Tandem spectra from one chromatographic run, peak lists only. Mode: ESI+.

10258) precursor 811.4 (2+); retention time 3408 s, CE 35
666.1 14
680.1 52
680.9 7
722.3 6
723.0 8
727.7 4
736.5 100
737.4 14
788.1 20
793.2 7
801.7 7
994.4 4
1065.5 7
1066.5 4
1164.5 17
1165.5 10
1221.5 5
1222.5 5

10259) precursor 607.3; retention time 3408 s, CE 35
363.3 8
395.2 100
396.3 7
575.3 3

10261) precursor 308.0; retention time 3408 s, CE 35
175.1 8
180.2 4
202.1 30
208.1 8
209.1 11
216.1 3
223.0 2
238.0 3
244.0 87
245.0 13
265.9 52
280.0 100

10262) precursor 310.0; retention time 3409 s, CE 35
174.9 3
177.1 4
202.0 9
204.0 19
208.1 5
209.1 7
210.1 3
211.2 2
225.0 2
240.0 3
244.1 26
245.1 11
246.1 55
247.0 7
267.9 52
282.0 100

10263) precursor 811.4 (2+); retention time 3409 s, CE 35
666.1 25
679.7 30
680.5 50
723.0 15
736.3 76
737.0 100
787.8 12
788.5 21
793.2 7
794.1 7
801.8 10
994.4 7
1065.4 9
1066.5 8
1164.4 21
1165.4 18
1221.6 8
1222.5 9

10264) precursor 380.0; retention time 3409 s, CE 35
312.0 100

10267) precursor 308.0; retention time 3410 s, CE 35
175.0 9
180.2 3
202.1 27
208.1 6
209.1 8
238.1 2
244.1 91
245.1 11
265.9 56
280.0 100

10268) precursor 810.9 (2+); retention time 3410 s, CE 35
665.8 19
666.5 8
679.8 52
680.4 38
722.4 10
723.0 14
736.3 100
737.1 81
788.0 25
793.0 10
793.9 6
801.7 8
994.4 10
1065.5 10
1164.5 26
1165.6 13
1221.5 11
1222.6 6

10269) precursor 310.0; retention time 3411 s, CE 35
175.0 4
177.1 6
180.2 3
202.0 10
204.1 19
208.2 5
209.2 7
210.2 3
211.2 3
240.0 3
244.1 29
245.2 12
246.1 57
247.1 8
267.9 49
281.9 100

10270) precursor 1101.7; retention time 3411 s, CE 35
339.2 5
357.2 3
485.2 20
486.2 10
504.2 4
536.2 3
598.3 3
607.2 10
647.2 32
665.3 100
745.2 3
891.4 7
892.4 3
970.5 8
988.5 4
1043.3 18
1073.5 4
1083.6 31

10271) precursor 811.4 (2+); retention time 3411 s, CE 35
666.0 16
680.0 54
680.9 10
722.6 13
723.4 5
736.5 100
737.5 19
787.8 10
788.5 11
793.2 8
793.9 6
801.6 8
1065.4 8
1066.5 5
1164.5 17
1165.5 11
1221.5 5
1222.6 5

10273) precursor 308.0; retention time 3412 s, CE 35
175.1 8
180.2 3
202.0 26
208.1 8
209.2 10
216.1 2
223.1 3
238.0 2
244.1 89
245.1 12
265.9 50
280.0 100

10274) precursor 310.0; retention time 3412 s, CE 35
175.0 3
177.1 7
180.1 3
202.0 11
204.1 18
208.1 3
209.1 8
210.2 3
225.0 3
240.0 4
244.0 33
245.1 10
246.0 60
247.1 8
267.9 61
281.1 7
282.0 100

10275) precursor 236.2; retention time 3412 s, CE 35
86.2 100
87.3 51

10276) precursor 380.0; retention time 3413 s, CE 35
310.0 5
311.2 24
311.9 100

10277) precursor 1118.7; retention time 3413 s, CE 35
760.0 78
942.7 62
987.3 100
1050.4 88
1101.7 67

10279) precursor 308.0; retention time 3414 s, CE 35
175.0 8
180.2 3
202.1 30
208.1 7
209.1 10
216.1 2
238.1 3
244.0 85
245.1 9
265.9 56
280.0 100

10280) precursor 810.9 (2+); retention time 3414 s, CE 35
538.2 2
666.0 14
680.0 48
680.9 6
722.4 9
723.0 5
727.8 6
736.6 100
788.0 16
793.6 7
801.6 3
994.3 4
1065.5 8
1066.5 4
1164.5 14
1165.4 8
1221.5 6
1222.5 3

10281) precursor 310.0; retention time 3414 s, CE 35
175.1 4
177.1 6
180.1 2
202.0 11
203.1 3
204.1 19
208.1 6
209.1 8
210.1 4
211.1 5
240.1 2
244.1 31
245.1 10
246.0 64
247.1 10
267.9 62
281.3 13
282.0 100

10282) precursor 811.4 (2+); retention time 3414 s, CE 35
666.2 19
679.8 17
680.5 66
722.3 7
723.1 14
728.6 5
736.5 55
737.1 100
738.0 7
788.3 29
793.5 12
801.9 7
1065.5 9
1066.5 7
1164.5 15
1165.6 21
1166.6 6
1222.6 9

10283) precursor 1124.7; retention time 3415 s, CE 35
994.6 3
995.6 7
1038.6 4
1065.6 23
1066.6 100
1096.6 3
1105.8 6
1106.6 26

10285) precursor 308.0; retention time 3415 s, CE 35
175.0 10
180.1 4
202.1 28
208.1 9
209.2 11
238.0 4
244.1 87
245.1 11
266.0 59
280.0 100

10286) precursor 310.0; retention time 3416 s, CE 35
175.0 4
177.1 6
180.2 3
202.0 12
204.1 22
208.2 5
209.2 8
210.1 4
211.2 4
218.1 2
240.1 3
244.1 30
245.1 14
246.1 66
247.0 10
267.9 63
281.3 15
282.0 100

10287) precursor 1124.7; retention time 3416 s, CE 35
995.5 6
1038.7 3
1066.5 100
1096.6 2
1106.0 2
1106.6 20

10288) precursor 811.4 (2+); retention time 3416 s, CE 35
666.1 14
680.1 52
680.9 5
722.6 12
727.7 6
736.5 100
737.4 14
788.1 18
788.9 3
793.5 8
801.7 6
994.4 4
1065.4 7
1066.5 4
1164.5 16
1165.6 11
1221.5 7
1222.6 4

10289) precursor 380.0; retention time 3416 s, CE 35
310.1 6
311.2 31
312.0 100

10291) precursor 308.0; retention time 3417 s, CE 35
175.1 9
180.1 3
202.1 30
208.1 8
209.1 10
216.2 3
223.0 2
237.9 3
244.1 95
245.2 15
265.9 56
280.0 100

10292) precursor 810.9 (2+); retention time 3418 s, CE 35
308.2 6
665.8 14
666.6 15
680.1 100
722.3 21
723.0 9
727.5 8
736.3 96
737.1 85
788.0 34
788.8 8
793.5 15
994.4 7
1065.5 12
1164.5 28
1165.6 14
1221.5 13
1222.5 10

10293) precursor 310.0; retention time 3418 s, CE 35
175.1 3
177.1 5
180.3 2
202.0 11
204.1 21
208.2 5
209.2 7
210.1 4
211.1 4
240.0 3
244.1 32
245.2 11
246.0 60
247.0 10
267.4 9
268.0 54
281.2 10
282.0 100

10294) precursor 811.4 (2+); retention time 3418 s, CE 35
665.8 6
666.5 10
679.8 21
680.4 37
722.3 6
723.0 12
727.7 5
736.6 100
737.4 20
788.1 17
793.4 5
801.9 7
1065.4 5
1066.4 5
1164.5 13
1165.4 13
1221.6 5
1222.6 5

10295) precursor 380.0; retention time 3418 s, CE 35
310.1 4
311.2 17
311.9 100

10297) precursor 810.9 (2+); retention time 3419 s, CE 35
666.1 20
679.8 51
680.4 40
722.6 19
727.7 10
736.3 100
736.9 66
787.9 19
788.6 12
793.4 12
801.6 5
994.4 7
1065.4 12
1066.4 7
1164.5 24
1165.5 14
1221.6 10
1222.6 7

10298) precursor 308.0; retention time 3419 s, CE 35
175.1 10
180.2 4
202.0 26
208.1 7
209.1 8
216.2 3
223.0 2
238.0 2
244.1 93
245.1 14
265.9 55
280.0 100

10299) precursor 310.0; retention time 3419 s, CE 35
175.1 3
177.1 6
180.2 2
202.0 10
203.9 17
208.1 4
209.1 6
210.1 3
211.1 3
240.0 2
244.0 30
245.1 9
246.1 54
247.1 8
267.9 54
281.9 100

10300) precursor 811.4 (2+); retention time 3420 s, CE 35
665.8 13
666.5 13
680.1 76
681.0 11
722.3 11
723.1 15
727.6 7
736.4 100
737.0 72
787.8 15
788.5 15
793.2 12
801.7 10
1065.5 10
1164.5 23
1165.5 15
1221.5 9
1222.5 6

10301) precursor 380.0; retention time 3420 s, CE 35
311.9 100

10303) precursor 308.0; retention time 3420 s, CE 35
175.0 10
180.1 4
202.0 27
208.1 8
209.1 8
238.0 2
244.1 91
245.1 11
265.9 55
280.0 100

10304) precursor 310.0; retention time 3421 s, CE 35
175.1 3
177.1 5
180.1 3
202.0 9
204.1 16
208.1 5
209.1 7
210.1 4
211.1 3
225.0 3
239.9 2
244.1 28
245.2 13
246.0 57
247.1 8
267.9 62
281.1 10
282.1 100

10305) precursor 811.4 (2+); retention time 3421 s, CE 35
666.0 13
680.1 54
722.6 12
728.1 5
736.6 100
737.4 17
788.1 18
788.8 5
793.2 8
794.0 4
802.0 5
994.5 4
1065.4 7
1164.5 15
1165.5 10
1166.5 4
1221.5 6
1222.5 4

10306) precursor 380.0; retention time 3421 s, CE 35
311.9 100

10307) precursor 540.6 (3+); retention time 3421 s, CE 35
238.2 2
327.1 19
354.9 2
364.2 2
393.3 5
411.2 4
449.5 3
462.3 2
463.2 3
491.4 11
497.7 6
498.4 3
510.1 6
521.8 2
736.6 100
872.3 2
909.7 3
1205.4 3

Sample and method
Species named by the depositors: Arabidopsis thaliana
Mass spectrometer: LTQ-FT (Thermo Fisher Scientific)
Sample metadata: genotype: wild-type; isolate: KDRI2022_SE20_AT0001; tissue: leaf; organism: Arabidopsis thaliana
Data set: Arabidopsis thaliana leaf metabolite analysis for a software test
